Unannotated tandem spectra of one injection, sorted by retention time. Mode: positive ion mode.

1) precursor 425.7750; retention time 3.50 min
123.1218 78
135.0798 64
144.0662 76
146.0536 101
184.1287 115
185.0993 154
192.1005 76
199.1127 89
202.1087 999
215.1435 103
216.1343 75
245.1503 69
284.1777 139
285.1794 79
324.2175 114
385.2417 128
424.1497 75
425.7744 104

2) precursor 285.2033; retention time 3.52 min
123.1157 47
127.0359 38
138.1324 40
145.0510 196
145.1042 24
157.0902 34
158.0294 30
163.1130 25
170.1021 30
184.1342 100
185.0967 32
186.1111 32
202.1082 424
203.1113 53
216.1059 498
245.1479 34
247.0924 25
285.2037 999

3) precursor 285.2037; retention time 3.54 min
101.0280 84
105.0741 96
109.1036 72
121.1032 87
123.0998 72
123.1173 180
126.0579 152
145.0497 433
172.0401 93
184.1393 106
186.1133 87
202.1073 999
203.1133 97
216.1057 310
228.1234 122
229.1293 115
245.1475 68
285.1999 493

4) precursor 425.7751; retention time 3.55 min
102.0797 79
123.1152 84
124.1217 99
166.1572 94
184.0899 81
185.1010 103
201.1214 79
202.1083 999
203.1083 185
204.0697 146
205.0815 79
228.1216 115
245.1517 114
250.0726 513
284.1788 92
285.1775 109
367.2649 95
384.2075 75

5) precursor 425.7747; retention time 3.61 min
110.0984 51
123.1171 257
145.0542 79
166.0866 55
202.1077 999
203.1087 115
223.0952 146
224.0945 53
245.1557 144
275.0757 102
284.1860 71
284.6905 72
285.1882 133
309.0811 52
311.1932 54
324.2182 66
327.2204 65
425.7701 94

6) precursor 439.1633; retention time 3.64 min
102.0940 42
123.1160 44
202.1073 59
216.1238 47
221.0482 69
231.0881 52
239.0594 183
257.0708 415
258.0765 58
275.0801 999
276.0831 128
293.0879 43
439.1650 37

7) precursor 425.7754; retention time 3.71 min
123.1191 181
154.0848 73
159.0593 66
166.0466 99
166.1553 132
184.1355 67
192.0988 105
202.1060 999
216.1257 110
221.1288 70
245.1511 155
250.0659 137
282.0486 67
284.1842 69
285.1783 80
286.1873 81
367.2562 65
384.7314 67

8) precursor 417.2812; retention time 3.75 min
129.1073 29
130.0659 44
138.0655 23
140.1049 29
159.0663 38
171.1168 22
180.0690 26
182.9943 23
205.0732 22
218.1119 28
261.1227 22
275.0835 28
298.0425 27
306.1419 22
309.0034 21
337.2102 60
354.2073 22
417.2833 999

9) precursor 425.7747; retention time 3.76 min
108.0983 112
123.1187 250
158.1262 79
166.1605 83
178.0527 131
202.1081 999
203.1100 153
215.1153 82
227.1404 71
234.1133 733
235.1183 109
245.1530 154
284.1878 71
284.6848 122
285.1787 74
332.2230 75
342.0628 86
389.2155 193

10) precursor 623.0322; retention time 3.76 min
287.9472 50
289.9438 72
290.9273 41
331.9531 101
351.9598 95
353.9549 57
393.9710 238
413.9769 139
415.9720 135
455.9861 183
457.9810 59
475.9940 245
477.9889 388
478.9862 43
540.0060 999
541.0093 120
558.0168 344
623.0319 905

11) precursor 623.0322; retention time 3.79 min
287.9478 48
289.9438 81
290.9290 49
331.9529 125
351.9595 104
393.9706 239
395.9665 47
413.9763 142
415.9724 143
455.9865 195
457.9833 71
475.9935 233
477.9901 386
540.0058 999
541.0103 118
558.0173 332
559.0198 57
623.0319 974

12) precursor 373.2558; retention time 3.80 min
100.9753 90
101.0219 56
120.0769 82
144.0799 67
145.0465 67
172.0762 53
173.0755 84
202.1103 117
209.0603 66
228.1250 108
228.9606 52
230.1452 54
247.9339 85
257.0575 60
270.9753 56
280.9669 59
285.9973 55
373.2582 999

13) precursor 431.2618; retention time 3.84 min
152.9375 11
177.0390 12
184.0733 24
217.1046 211
218.1111 15
229.0736 18
231.0854 65
241.1850 13
259.0803 16
261.0844 14
275.1087 14
282.2975 13
331.2154 15
357.1942 15
395.2446 30
413.2501 291
414.2535 63
431.2590 999

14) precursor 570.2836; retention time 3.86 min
125.0176 67
143.0279 241
184.0906 31
185.0984 30
187.0165 50
202.1028 999
203.1031 91
204.0956 86
228.0807 46
246.0903 678
247.0939 33

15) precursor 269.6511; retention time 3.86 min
95.0880 83
109.0698 126
126.0258 102
127.0334 605
137.0957 79
151.1156 85
171.0272 231
177.0883 90
179.1083 113
181.0854 82
185.1001 522
186.1074 999
187.1057 166
193.1231 351
205.1266 142
207.0961 462
210.1069 110
230.0926 268

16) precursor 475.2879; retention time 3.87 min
130.0544 27
170.1128 33
185.1315 32
210.1375 36
227.1431 36
255.1765 46
261.1303 152
262.1291 28
275.1092 480
276.1129 48
282.1911 30
332.2194 28
417.2783 30
429.1941 30
457.2722 433
458.2803 168
459.3034 30
475.2870 999

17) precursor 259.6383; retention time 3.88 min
95.0862 76
102.0905 71
111.0802 59
125.0279 42
126.0073 49
126.0231 116
127.0324 291
130.1003 49
133.0661 54
143.0289 42
149.0947 73
161.0940 56
184.0967 63
185.0988 999
186.1057 326
187.0933 47
207.0908 50
234.9386 50

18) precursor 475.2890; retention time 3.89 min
95.0881 63
120.0915 59
133.0978 53
173.0919 72
175.1230 52
191.1364 58
198.1226 62
215.1466 64
236.0750 52
241.1809 48
253.0419 62
261.1315 86
275.1109 359
276.1201 51
325.0913 54
457.2714 279
458.2958 129
475.2887 999

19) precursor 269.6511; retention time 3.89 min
109.1027 175
126.0261 160
127.0324 850
129.0316 143
137.0954 128
147.1222 103
149.0948 107
170.0807 115
171.0230 200
185.1007 701
186.1076 999
187.1065 129
193.1180 114
201.1267 109
207.1053 107
207.1405 225
230.0947 417
249.1110 102

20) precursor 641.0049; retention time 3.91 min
180.9935 66
184.0854 85
212.1503 79
317.1816 77
346.0307 121
369.2269 83
450.2290 68
509.1648 76
521.9860 67
540.0089 121
564.3030 71
582.0071 173
601.9537 67
602.0200 999
603.0139 100
621.2651 81
637.9769 146
641.0112 382

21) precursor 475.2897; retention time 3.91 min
261.1276 56
275.1106 742
276.1140 115
383.2078 34
399.2806 29
417.2808 35
439.2645 100
440.2672 36
457.2765 493
458.2791 146
459.2848 40
475.2880 999

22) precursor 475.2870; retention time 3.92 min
275.1103 999
276.1133 125
383.2020 34
399.2722 31
417.2841 36
439.2653 232
440.2697 60
457.2770 619
458.2818 114
475.2871 953

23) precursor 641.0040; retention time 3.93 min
167.1059 67
212.1413 74
229.1281 77
254.1969 68
307.1038 76
325.1383 72
383.1150 65
434.1588 84
455.9986 90
472.1476 67
507.1681 66
517.9982 73
540.0273 108
582.0162 79
601.9524 79
602.0206 999
603.0214 181
641.0029 73

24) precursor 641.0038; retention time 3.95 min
132.1046 68
183.1487 63
207.0144 50
213.1248 68
313.0456 52
330.0860 48
379.0985 60
402.1396 57
472.2418 68
539.9680 48
540.3380 48
582.0029 148
602.0218 999
603.0244 83
619.9793 69
623.2756 48
638.0002 67
641.0029 208

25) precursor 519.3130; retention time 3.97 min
216.1231 29
259.1356 25
319.1359 799
320.1386 158
443.2990 25
461.3047 48
483.2910 133
484.2950 54
501.3036 392
502.3021 145
517.3165 27
519.3136 999

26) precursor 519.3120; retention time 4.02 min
182.1537 74
185.0985 915
186.1144 97
209.1210 87
234.0698 83
261.1352 96
269.1750 72
301.1271 90
319.1338 999
320.1450 81
359.2358 84
399.1674 93
419.2500 106
445.2317 110
461.2982 118
501.3001 366
517.2936 72
519.3151 993

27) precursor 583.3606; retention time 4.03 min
102.0923 103
123.1159 131
159.0667 102
167.9450 41
168.1463 94
175.0996 48
176.0925 60
202.1031 138
216.1228 999
217.1261 88
242.1331 69
257.1132 46
369.2368 450
370.2374 150
452.1080 50
544.2163 44
558.0161 173
583.3611 157

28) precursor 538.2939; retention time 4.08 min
127.0313 289
145.0439 287
177.1447 171
179.1114 186
184.0920 715
185.0961 318
186.1056 369
237.1041 354
255.1128 199
261.1433 307
279.1947 183
311.1834 431
417.2202 999
418.2190 209
433.2124 413
434.2191 161
492.2874 398
494.3028 519

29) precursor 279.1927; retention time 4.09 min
102.0947 67
127.0298 84
139.0280 81
145.0520 149
146.0881 72
147.0798 60
165.0691 75
166.0534 84
170.0125 61
176.0540 78
185.0976 60
186.1053 83
202.1056 108
230.9778 61
241.1586 62
243.0872 57
245.1516 60
279.1925 999

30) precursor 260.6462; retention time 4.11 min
107.0495 195
121.0663 77
125.0190 55
126.0260 307
127.0330 173
152.0061 83
170.0759 370
171.1166 60
177.1284 321
185.0993 999
186.1040 211
187.0953 54
199.1121 63
217.1261 52
229.0890 270
230.0944 66
235.1336 400
236.1356 93

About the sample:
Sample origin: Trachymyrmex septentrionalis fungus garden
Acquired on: maXis
This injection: method: C18 reversed phase, ESI positive, maXis Q-TOF; extract: dichloromethane:methanol 2:1; material: fungus garden
Title: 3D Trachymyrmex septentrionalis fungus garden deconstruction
